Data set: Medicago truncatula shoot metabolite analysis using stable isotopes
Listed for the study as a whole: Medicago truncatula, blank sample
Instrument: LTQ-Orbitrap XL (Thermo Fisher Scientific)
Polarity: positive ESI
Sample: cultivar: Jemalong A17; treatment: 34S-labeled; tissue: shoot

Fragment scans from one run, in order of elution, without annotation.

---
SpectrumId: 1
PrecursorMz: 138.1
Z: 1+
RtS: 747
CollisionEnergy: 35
mz: [121.0, 120.1]
int: [1000, 21]

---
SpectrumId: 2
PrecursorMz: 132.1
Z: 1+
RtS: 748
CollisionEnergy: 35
mz: [86.0, 87.0]
int: [1000, 90]

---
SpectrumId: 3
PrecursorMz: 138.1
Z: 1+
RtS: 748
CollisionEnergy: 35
mz: [121.0]
int: [1000]

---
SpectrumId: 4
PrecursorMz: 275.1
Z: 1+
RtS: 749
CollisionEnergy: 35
mz: [257.1, 196.2, 113.0, 231.2, 240.2, 229.0, 185.2, 171.2, 258.2, 197.3, 246.4, 216.2, 259.3, 215.1, 260.3, 217.2, 131.2, 261.3, 265.8, 234.2, 232.1, 239.1, 233.2, 175.2, 251.8, 247.1, 275.2, 157.0, 153.2, 230.3, 125.0, 201.2, 177.2, 205.3, 245.3, 213.2]
int: [1000, 175, 157, 131, 128, 82, 82, 81, 74, 74, 73, 69, 65, 63, 63, 62, 55, 50, 49, 47, 42, 42, 35, 35, 34, 33, 33, 31, 30, 30, 26, 26, 25, 24, 24, 23]

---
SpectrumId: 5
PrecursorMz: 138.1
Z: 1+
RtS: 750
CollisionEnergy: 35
mz: [121.0, 122.1]
int: [1000, 28]

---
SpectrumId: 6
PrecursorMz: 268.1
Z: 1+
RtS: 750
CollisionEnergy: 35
mz: [136.0]
int: [1000]

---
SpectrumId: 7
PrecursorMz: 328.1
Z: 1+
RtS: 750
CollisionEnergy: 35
mz: [166.1, 311.1]
int: [1000, 32]

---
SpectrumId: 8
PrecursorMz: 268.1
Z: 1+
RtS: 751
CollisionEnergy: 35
mz: [136.1, 137.1]
int: [1000, 65]

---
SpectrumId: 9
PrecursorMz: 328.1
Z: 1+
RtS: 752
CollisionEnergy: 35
mz: [166.1]
int: [1000]

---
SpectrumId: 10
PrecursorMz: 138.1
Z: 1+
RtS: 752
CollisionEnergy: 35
mz: [121.1, 120.1]
int: [1000, 22]

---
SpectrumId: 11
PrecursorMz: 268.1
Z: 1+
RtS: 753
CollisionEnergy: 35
mz: [136.0, 137.0]
int: [1000, 58]

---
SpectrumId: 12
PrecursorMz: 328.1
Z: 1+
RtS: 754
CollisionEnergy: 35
mz: [166.1]
int: [1000]

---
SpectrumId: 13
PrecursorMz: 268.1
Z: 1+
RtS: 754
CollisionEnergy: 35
mz: [137.1, 136.1, 251.2]
int: [1000, 820, 63]

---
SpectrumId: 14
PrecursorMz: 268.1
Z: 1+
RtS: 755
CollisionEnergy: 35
mz: [136.0, 137.1]
int: [1000, 58]

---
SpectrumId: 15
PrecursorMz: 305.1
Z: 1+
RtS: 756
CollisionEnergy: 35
mz: [143.0, 125.0, 241.2, 287.3, 286.3]
int: [1000, 203, 130, 37, 23]

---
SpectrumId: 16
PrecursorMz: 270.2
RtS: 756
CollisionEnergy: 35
mz: [252.9, 136.1, 137.1, 251.4]
int: [1000, 96, 67, 30]

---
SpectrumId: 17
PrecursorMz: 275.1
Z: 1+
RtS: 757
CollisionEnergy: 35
mz: [257.2, 196.1, 185.1, 258.2, 215.1, 113.0, 260.4, 256.5, 266.0, 259.3, 247.2, 216.2, 239.2, 266.7, 246.2, 275.2, 197.3, 240.1, 245.3, 200.2, 231.2, 217.2, 153.1, 219.2, 244.7, 174.6, 199.2, 233.2, 214.4, 107.1, 262.4, 252.0, 232.1, 125.1, 261.4, 213.3]
int: [1000, 500, 284, 276, 217, 206, 177, 169, 156, 137, 127, 111, 104, 101, 98, 91, 90, 85, 85, 83, 77, 74, 69, 68, 67, 67, 67, 63, 57, 55, 53, 53, 51, 49, 49, 48]

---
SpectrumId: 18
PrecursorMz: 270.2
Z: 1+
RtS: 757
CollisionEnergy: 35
mz: [252.9, 137.1, 136.1, 251.3]
int: [1000, 48, 45, 26]

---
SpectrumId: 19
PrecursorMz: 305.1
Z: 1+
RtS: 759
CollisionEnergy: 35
mz: [143.0, 125.1, 241.1, 287.2, 286.4, 295.7, 296.5, 259.1]
int: [1000, 237, 180, 77, 31, 29, 25, 24]

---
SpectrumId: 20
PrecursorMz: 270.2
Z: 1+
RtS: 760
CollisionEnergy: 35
mz: [252.9, 137.1, 251.2]
int: [1000, 29, 23]

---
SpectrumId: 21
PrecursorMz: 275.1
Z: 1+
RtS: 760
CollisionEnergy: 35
mz: [257.2, 196.2, 185.1, 251.7, 258.4, 243.2, 233.2, 197.3, 247.2, 191.1, 259.4, 113.0, 227.2, 263.2, 229.1, 240.1, 199.2, 245.2, 246.3, 261.3, 219.2, 231.1, 139.3, 170.4, 200.2, 229.7, 215.1, 242.0, 173.2, 232.2, 155.1, 253.3, 228.3, 203.1, 145.1, 275.4]
int: [1000, 370, 333, 234, 194, 169, 147, 139, 124, 116, 107, 106, 100, 97, 95, 93, 79, 78, 63, 63, 63, 62, 57, 53, 53, 49, 48, 47, 46, 44, 44, 43, 42, 40, 40, 37]

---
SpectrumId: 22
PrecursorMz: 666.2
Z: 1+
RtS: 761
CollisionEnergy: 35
mz: [648.7, 537.4, 458.9, 631.0, 458.2, 647.5, 517.0, 516.3, 536.3, 306.7, 645.3, 496.5, 275.2, 457.3, 284.4, 475.0, 365.1, 325.0, 364.5, 342.6, 408.2, 413.1, 586.6, 543.5]
int: [1000, 188, 96, 95, 72, 70, 66, 55, 51, 51, 48, 46, 43, 41, 40, 33, 30, 29, 24, 24, 24, 21, 21, 20]

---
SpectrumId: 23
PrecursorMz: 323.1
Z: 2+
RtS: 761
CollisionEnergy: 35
mz: [130.0, 387.2, 258.7, 516.3, 314.6, 257.8, 385.1, 514.2, 291.8, 313.5, 515.7, 517.2, 388.2, 160.0, 290.8, 427.2, 249.7, 386.2, 315.3, 282.6, 556.2, 240.7, 304.1, 305.1, 142.0, 259.8, 306.1, 281.6, 131.0, 195.1, 233.2, 278.5, 277.3, 554.3, 498.3, 193.2]
int: [1000, 999, 942, 522, 497, 383, 309, 248, 213, 201, 180, 133, 125, 112, 102, 98, 94, 86, 77, 73, 71, 67, 67, 64, 59, 55, 54, 53, 52, 51, 44, 42, 42, 38, 37, 36]

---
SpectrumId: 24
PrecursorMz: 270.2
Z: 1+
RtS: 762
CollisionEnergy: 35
mz: [252.9]
int: [1000]

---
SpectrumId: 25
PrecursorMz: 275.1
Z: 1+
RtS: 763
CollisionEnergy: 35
mz: [257.2, 258.2, 196.2, 185.1, 266.0, 197.3, 259.3, 245.2, 261.3, 243.3, 131.1, 247.2, 214.4, 113.1, 246.3, 227.2, 215.1, 229.1, 173.0, 230.3, 260.2, 231.1, 212.3, 202.6, 233.2, 232.2, 213.1, 240.2, 187.1, 275.2, 204.0, 199.3, 191.2, 219.5, 125.0, 188.1]
int: [1000, 251, 171, 158, 133, 98, 83, 82, 74, 69, 67, 64, 60, 59, 59, 59, 58, 55, 54, 54, 50, 48, 47, 47, 47, 46, 44, 43, 43, 39, 38, 36, 36, 36, 32, 30]

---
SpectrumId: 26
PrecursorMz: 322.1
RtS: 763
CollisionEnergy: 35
mz: [257.7, 130.0, 313.7, 313.1, 290.6, 160.0, 142.1, 304.2, 248.8, 239.7, 193.1, 281.5, 199.1, 277.6, 278.3, 276.3, 231.2, 303.6, 305.3, 275.5]
int: [1000, 820, 468, 216, 198, 169, 118, 104, 68, 60, 55, 50, 38, 33, 29, 27, 26, 24, 21, 21]

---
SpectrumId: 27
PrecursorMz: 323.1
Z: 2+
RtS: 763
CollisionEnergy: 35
mz: [130.0, 258.7, 387.2, 516.2, 314.6, 257.8, 385.2, 291.8, 514.2, 313.5, 388.2, 386.4, 427.2, 517.2, 556.4, 515.4, 160.1, 249.6, 304.2, 315.3, 290.8, 240.7, 278.6, 142.0, 195.1, 282.6, 281.6, 305.3, 554.3, 193.1, 259.8, 131.1, 277.3, 233.2, 409.1, 199.1]
int: [1000, 968, 857, 598, 562, 342, 324, 251, 238, 199, 160, 110, 108, 106, 106, 104, 82, 81, 72, 67, 65, 60, 58, 58, 57, 56, 55, 53, 52, 50, 46, 41, 38, 35, 34, 33]

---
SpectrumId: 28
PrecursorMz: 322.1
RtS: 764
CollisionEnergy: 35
mz: [257.6, 130.0, 313.7, 290.7, 160.1, 313.1, 142.1, 304.3, 239.6, 248.6, 193.1, 281.8, 199.1, 258.2, 277.6, 276.0, 314.3, 233.1, 303.6, 231.1, 305.1, 278.3, 275.0]
int: [1000, 731, 396, 230, 223, 205, 169, 99, 83, 72, 57, 50, 40, 38, 36, 34, 27, 26, 26, 26, 25, 24, 20]

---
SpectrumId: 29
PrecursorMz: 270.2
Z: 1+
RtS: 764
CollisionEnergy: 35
mz: [252.9, 217.0, 270.2]
int: [1000, 41, 22]

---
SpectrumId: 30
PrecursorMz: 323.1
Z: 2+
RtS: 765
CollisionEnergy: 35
mz: [258.7, 387.2, 130.0, 516.2, 314.5, 291.8, 556.2, 517.3, 388.3, 315.3, 427.2, 249.7, 282.6, 386.5, 305.1, 306.1, 515.3, 131.1, 240.6, 557.2, 498.2, 278.6, 200.1, 409.3, 233.3, 195.0, 428.1, 193.1]
int: [1000, 837, 649, 629, 479, 222, 115, 112, 94, 93, 85, 58, 51, 50, 45, 42, 41, 35, 33, 33, 28, 26, 26, 26, 26, 23, 22, 20]

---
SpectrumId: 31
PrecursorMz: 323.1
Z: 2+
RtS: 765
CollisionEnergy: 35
mz: [258.7, 130.0, 387.2, 314.6, 516.2, 385.3, 257.7, 160.1, 313.4, 291.7, 142.1, 514.2, 517.3, 556.2, 427.2, 249.9, 304.1, 386.3, 388.2, 515.4, 306.2, 290.8, 315.3, 233.1, 305.1, 131.1, 278.6, 240.6, 282.4, 195.1, 554.2, 277.2, 248.8, 409.0, 193.1, 259.7]
int: [1000, 862, 805, 534, 488, 329, 324, 250, 203, 203, 200, 183, 122, 115, 112, 110, 106, 104, 101, 96, 92, 75, 70, 61, 60, 59, 53, 51, 43, 42, 42, 42, 34, 34, 30, 29]

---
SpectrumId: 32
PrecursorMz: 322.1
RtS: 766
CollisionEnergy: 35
mz: [160.1, 142.0, 257.6, 130.1, 313.5, 304.2, 290.6, 258.3, 281.7, 248.6, 193.2, 239.5, 277.5, 276.2, 303.5, 314.3, 305.0, 131.1, 191.2, 199.2, 114.0, 171.2, 249.3, 233.2, 231.2]
int: [1000, 841, 800, 716, 526, 291, 268, 81, 70, 63, 58, 55, 54, 46, 41, 41, 34, 31, 29, 29, 22, 22, 22, 22, 21]

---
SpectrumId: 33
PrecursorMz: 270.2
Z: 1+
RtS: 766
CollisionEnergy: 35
mz: [253.0, 252.3, 217.1, 155.2, 270.2, 251.4, 255.1, 247.2, 241.2, 226.3]
int: [1000, 203, 53, 46, 36, 32, 25, 21, 21, 20]

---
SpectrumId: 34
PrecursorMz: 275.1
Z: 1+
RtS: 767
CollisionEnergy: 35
mz: [257.1, 196.1, 258.2, 256.4, 229.1, 233.2, 215.2, 185.0, 265.2, 266.3, 230.3, 131.1, 173.1, 113.1, 197.2, 243.2, 231.2, 259.1, 261.4, 246.2, 234.1, 213.2, 211.1, 275.2, 199.2, 217.3, 239.1, 245.2, 247.3, 240.3, 227.2, 253.6, 214.3, 252.4, 260.4, 156.3]
int: [1000, 342, 177, 166, 142, 125, 120, 118, 114, 108, 107, 107, 103, 103, 101, 99, 95, 78, 77, 76, 74, 71, 67, 67, 64, 62, 61, 59, 58, 53, 52, 46, 42, 40, 40, 40]

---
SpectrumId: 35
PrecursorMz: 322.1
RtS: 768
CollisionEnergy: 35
mz: [160.0, 142.0, 304.1, 257.7, 130.1, 313.7, 290.6, 312.9, 193.0, 124.0, 100.0, 114.1, 276.0]
int: [1000, 883, 317, 85, 72, 58, 40, 37, 24, 24, 20, 20, 20]

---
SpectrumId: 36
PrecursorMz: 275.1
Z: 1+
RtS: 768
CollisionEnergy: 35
mz: [257.1, 196.2, 256.4, 131.2, 215.1, 199.2, 185.0, 258.2, 229.0, 265.5, 197.2, 240.4, 173.1, 247.2, 259.2, 233.1, 231.2, 213.3, 243.3, 227.2, 113.1, 260.3, 266.2, 210.9, 266.8, 246.3, 234.2, 245.2, 187.2, 216.1, 230.1, 125.0, 203.1, 239.3, 200.0, 222.1]
int: [1000, 379, 172, 130, 128, 120, 117, 114, 113, 101, 82, 82, 80, 79, 78, 78, 77, 76, 67, 67, 66, 61, 61, 61, 59, 57, 52, 45, 43, 39, 38, 37, 36, 36, 35, 35]

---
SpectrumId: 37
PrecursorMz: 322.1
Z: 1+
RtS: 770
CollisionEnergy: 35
mz: [160.1, 142.0, 304.1, 257.7, 313.3, 130.1, 276.1, 193.2]
int: [1000, 891, 274, 56, 56, 46, 25, 21]

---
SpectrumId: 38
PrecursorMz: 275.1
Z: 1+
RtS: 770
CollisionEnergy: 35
mz: [257.1, 196.1, 215.0, 243.2, 199.2, 185.1, 131.2, 213.3, 231.3, 211.0, 200.1, 256.4, 258.1, 113.0, 246.4, 247.2, 259.4, 261.2, 229.2, 173.1, 227.1, 197.2, 239.5, 233.3, 230.2, 245.3, 240.3, 266.3, 260.3, 177.1, 175.2, 212.1, 219.1, 217.3, 203.0, 234.1]
int: [1000, 341, 218, 197, 173, 161, 159, 135, 124, 122, 116, 115, 109, 100, 99, 96, 92, 91, 90, 87, 85, 82, 76, 68, 64, 63, 61, 61, 60, 59, 57, 50, 38, 37, 35, 35]

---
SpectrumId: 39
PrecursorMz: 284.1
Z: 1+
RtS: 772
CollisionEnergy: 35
mz: [152.0, 267.0]
int: [1000, 33]

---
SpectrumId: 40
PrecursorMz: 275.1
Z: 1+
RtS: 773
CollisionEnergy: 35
mz: [257.1, 196.1, 243.1, 266.3, 199.1, 258.1, 173.1, 215.2, 200.1, 247.3, 227.1, 131.1, 234.2, 245.1, 197.2, 185.2, 229.3, 230.2, 260.3, 261.3, 246.4, 268.3, 259.0, 233.1, 240.1, 187.2, 244.3, 144.2, 216.4, 161.0, 265.4, 231.1, 211.2, 175.2, 129.1, 225.2]
int: [1000, 205, 173, 116, 110, 105, 93, 88, 86, 85, 71, 70, 70, 68, 67, 66, 63, 62, 61, 57, 54, 52, 51, 48, 41, 39, 38, 38, 36, 36, 36, 36, 35, 35, 35, 35]
